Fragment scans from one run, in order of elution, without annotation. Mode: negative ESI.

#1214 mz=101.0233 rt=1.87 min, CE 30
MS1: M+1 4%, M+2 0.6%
63.0161;54|73.0283;97|101.0234;999

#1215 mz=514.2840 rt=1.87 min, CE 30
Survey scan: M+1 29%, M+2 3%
514.2842;999

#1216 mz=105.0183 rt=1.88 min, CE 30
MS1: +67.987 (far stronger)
64.9264;419|105.0184;999

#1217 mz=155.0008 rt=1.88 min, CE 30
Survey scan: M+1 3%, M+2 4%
59.0127;999

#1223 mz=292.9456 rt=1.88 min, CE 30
232.9244;195|274.8808;999

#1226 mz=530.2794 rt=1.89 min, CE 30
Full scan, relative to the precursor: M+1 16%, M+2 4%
56.0414;5|122.9747;12|158.1875;6|221.0191;6|385.9145;5|434.8615;5
470.7789;6|493.6898;6|530.2793;999

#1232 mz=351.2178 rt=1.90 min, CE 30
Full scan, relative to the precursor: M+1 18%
255.2328;121|274.8811;7|292.8910;7|332.8433;6|333.2070;10|351.2175;999

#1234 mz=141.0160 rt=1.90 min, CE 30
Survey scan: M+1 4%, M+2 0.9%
59.0127;999|85.8882;41|141.0198;513

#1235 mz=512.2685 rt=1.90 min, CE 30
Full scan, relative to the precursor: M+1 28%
512.2687;999

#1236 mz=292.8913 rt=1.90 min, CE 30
232.9244;180|274.8809;999|292.8914;235

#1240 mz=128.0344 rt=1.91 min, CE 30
57.0335;64|57.9746;157|67.0178;46|79.9564;54|101.0056;139|128.0343;999

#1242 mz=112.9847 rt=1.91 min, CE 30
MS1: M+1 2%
68.9946;999|112.9845;80

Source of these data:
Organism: Mus musculus
MS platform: Thermo Q Exactive HF-X Orbitrap
Study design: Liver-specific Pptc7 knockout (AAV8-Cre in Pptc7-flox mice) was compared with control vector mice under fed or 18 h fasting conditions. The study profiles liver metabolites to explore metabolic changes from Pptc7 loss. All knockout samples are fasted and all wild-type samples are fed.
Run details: extract: acetonitrile/methanol/water 4/4/2; material: Liver; genotype: hepatic Pptc7 knockout; method: HILIC negative mode; treatment: fasting 18 h
Dataset: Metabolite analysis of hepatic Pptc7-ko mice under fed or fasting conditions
